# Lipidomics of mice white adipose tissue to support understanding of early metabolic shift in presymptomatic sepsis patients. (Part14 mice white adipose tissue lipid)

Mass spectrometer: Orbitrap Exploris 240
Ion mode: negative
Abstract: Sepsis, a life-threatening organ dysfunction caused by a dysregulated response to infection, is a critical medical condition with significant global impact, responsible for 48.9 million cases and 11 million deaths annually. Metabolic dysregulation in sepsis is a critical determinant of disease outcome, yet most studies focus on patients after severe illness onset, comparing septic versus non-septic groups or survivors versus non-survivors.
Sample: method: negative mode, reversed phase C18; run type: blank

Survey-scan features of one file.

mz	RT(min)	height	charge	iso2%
212.911	11.27	4.7e4	-	-
223.899	11.27	4.0e4	-	-
560.819	11.27	3.5e4	-	-
227.796	11.27	3.4e4	-	-
367.906	11.27	2.7e4	-	-
680.756	11.27	2.7e4	-	-
233.930	11.29	2.8e4	-	-
576.801	11.30	3.2e4	-	-
566.835	11.30	2.9e4	-	-
712.773	11.30	2.7e4	-	-
385.892	11.30	2.3e4	-	-
644.788	11.30	2.3e4	-	-
362.941	11.31	3.3e4	-	-
293.179	11.31	3.0e4	-	-
253.773	11.35	3.8e4	-	-
204.957	11.35	2.3e4	-	-
316.948	11.36	3.1e4	-	-
544.185	11.36	2.3e4	-	-
381.859	11.37	2.2e4	-	-
257.768	11.38	3.0e4	-	-
313.856	11.38	2.6e4	-	-
504.803	11.38	2.5e4	-	-
379.156	11.38	2.2e4	-	-
635.760	11.39	3.2e4	-	-
221.851	11.39	2.5e4	-	-
526.848	11.39	2.3e4	-	-
631.818	11.40	2.9e4	-	-
492.830	11.41	3.0e4	-	-
634.761	11.41	2.9e4	-	-
621.788	11.41	2.5e4	-	-
227.492	11.41	2.2e4	-	-
222.985	11.42	3.1e4	-	-
686.772	11.42	3.0e4	-	-
248.850	11.42	2.7e4	-	-
748.744	11.42	2.4e4	-	-
213.870	11.44	3.1e4	-	-
306.919	11.44	2.6e4	-	-
648.790	11.45	2.9e4	-	-
436.817	11.45	2.7e4	-	-
214.783	11.45	2.5e4	-	-
450.844	11.46	2.8e4	-	-
544.185	11.46	2.3e4	-	-
342.825	11.46	2.3e4	-	-
234.912	11.46	2.2e4	-	-
491.829	11.46	2.2e4	-	-
238.858	11.47	2.9e4	-	-
202.940	11.47	2.7e4	-	-
262.893	11.47	2.3e4	-	-
424.818	11.47	2.3e4	-	-
254.916	11.48	2.4e4	-	-
452.845	11.49	2.7e4	-	-
712.838	11.49	2.5e4	-	-
223.848	11.49	2.4e4	-	-
201.822	11.50	2.4e4	-	-
500.141	11.51	2.9e4	-	-
236.759	11.51	2.9e4	-	-
204.957	11.51	2.6e4	-	-
462.879	11.51	2.2e4	-	-
254.924	11.52	2.5e4	-	-
361.889	11.52	2.4e4	-	-
563.832	11.52	2.3e4	-	-
722.795	11.54	3.3e4	-	-
411.881	11.54	2.4e4	-	-
308.935	11.55	2.5e4	-	-
635.759	11.55	2.4e4	-	-
384.875	11.56	3.0e4	-	-
774.809	11.56	2.7e4	-	-
574.177	11.57	3.7e4	-	-
299.919	11.57	2.6e4	-	-
306.909	11.57	2.2e4	-	-
573.789	11.58	3.2e4	-	-
491.360	11.58	2.4e4	-	-
768.791	11.59	3.2e4	-	-
206.966	11.59	2.8e4	-	-
479.799	11.59	2.2e4	-	-
306.919	11.61	2.6e4	-	-
324.882	11.61	2.4e4	-	-
660.824	11.62	2.7e4	-	-
320.875	11.62	2.6e4	-	-
304.870	11.62	2.3e4	-	-
712.774	11.64	2.7e4	-	-
254.924	11.65	2.3e4	-	-
434.890	11.66	2.2e4	-	-
202.073	11.66	2.2e4	-	-
587.835	11.66	2.2e4	-	-
437.814	11.66	2.2e4	-	-
644.785	11.67	3.1e4	-	-
211.949	11.68	2.5e4	-	-
491.829	11.69	2.8e4	-	-
716.777	11.70	2.5e4	-	-
784.765	11.70	2.3e4	-	-
680.756	11.71	3.4e4	-	-
631.818	11.71	2.8e4	-	-
462.879	11.71	2.4e4	-	-
492.831	11.72	3.0e4	-	-
448.100	11.73	2.5e4	-	-
565.282	11.73	2.3e4	-	-
312.856	11.75	2.8e4	-	-
460.875	11.75	2.7e4	-	-
214.783	11.75	2.5e4	-	-
609.826	11.75	2.3e4	-	-
316.887	11.76	4.9e4	-	-
748.744	11.76	2.9e4	-	-
514.834	11.76	2.4e4	-	-
686.773	11.77	3.3e4	-	-
262.857	11.78	3.5e4	-	-
227.795	11.78	3.1e4	-	-
293.884	11.78	3.0e4	-	-
359.871	11.78	2.9e4	-	-
466.161	11.78	2.4e4	-	-
304.940	11.78	2.2e4	-	-
210.884	11.79	2.5e4	-	-
576.174	11.80	2.4e4	-	-
232.915	11.82	4.9e4	-	-
513.169	11.82	3.1e4	-	-
400.783	11.82	2.7e4	-	-
308.936	11.82	2.5e4	-	-
203.060	11.83	3.1e4	-	-
234.912	11.83	2.7e4	-	-
233.931	11.83	2.5e4	-	-
313.856	11.83	2.2e4	-	-
603.810	11.85	2.6e4	-	-
361.889	11.86	3.8e4	-	-
299.919	11.86	3.2e4	-	-
367.906	11.86	2.3e4	-	-
250.981	11.88	3.0e4	-	-
222.985	11.89	3.1e4	-	-
206.966	11.89	3.0e4	-	-
241.883	11.89	2.2e4	-	-
551.800	11.90	2.8e4	-	-
229.881	11.90	2.6e4	-	-
238.858	11.90	2.2e4	-	-
307.856	11.91	3.8e4	-	-
588.820	11.91	3.1e4	-	-
278.828	11.92	3.5e4	-	-
277.821	11.92	3.2e4	-	-
622.857	11.93	3.0e4	-	-
411.881	11.93	2.8e4	-	-
313.856	11.93	2.8e4	-	-
280.826	11.93	2.7e4	-	-
491.359	11.93	2.4e4	-	-
298.156	11.93	2.4e4	-	-
437.848	11.93	2.3e4	-	-
525.867	11.93	2.2e4	-	-
291.200	11.94	3.4e4	-	-
441.892	11.94	3.0e4	-	-
712.838	11.94	2.6e4	-	-
309.174	11.96	2.4e4	-	-
221.851	11.96	2.4e4	-	-
236.759	11.96	2.4e4	-	-
379.156	11.96	2.2e4	-	-
342.825	11.97	2.6e4	-	-
320.875	11.97	2.5e4	-	-
506.132	11.97	2.5e4	-	-
208.937	11.97	2.3e4	-	-
238.932	11.97	2.2e4	-	-
686.773	11.98	3.1e4	-	-
635.759	11.98	2.9e4	-	-
500.141	11.98	2.3e4	-	-
748.745	11.98	2.2e4	-	-
203.978	11.99	3.5e4	-	-
329.085	11.99	2.6e4	-	-
328.966	11.99	2.4e4	-	-
504.804	11.99	2.4e4	-	-
514.833	12.00	3.4e4	-	-
564.148	12.00	2.2e4	-	-
448.099	12.01	2.3e4	-	-
306.919	12.03	2.6e4	-	-
246.965	12.04	2.8e4	-	-
306.909	12.04	2.6e4	-	-
755.761	12.05	3.3e4	-	-
238.858	12.05	3.1e4	-	-
304.940	12.05	2.4e4	-	-
201.822	12.05	2.3e4	-	-
617.226	12.08	3.0e4	-	-
304.903	12.08	2.7e4	-	-
212.929	12.08	2.3e4	-	-
313.054	12.10	4.0e4	-	-
644.787	12.10	3.1e4	-	-
293.884	12.10	2.9e4	-	-
309.895	12.11	2.8e4	-	-
836.779	12.12	3.2e4	-	-
671.796	12.12	2.3e4	-	-
381.859	12.13	3.6e4	-	-
419.075	12.13	2.2e4	-	-
379.935	12.15	4.1e4	-	-
774.809	12.15	3.7e4	-	-
500.141	12.15	2.2e4	-	-
299.919	12.16	2.3e4	-	-
506.132	12.18	2.8e4	-	-
712.776	12.19	2.2e4	-	-
508.816	12.20	3.4e4	-	-
569.846	12.20	2.7e4	-	-
462.879	12.20	2.2e4	-	-
491.359	12.21	2.8e4	-	-
203.060	12.21	2.5e4	-	-
304.903	12.21	2.3e4	-	-
423.843	12.22	2.4e4	-	-
208.936	12.23	2.6e4	-	-
258.916	12.23	2.6e4	-	-
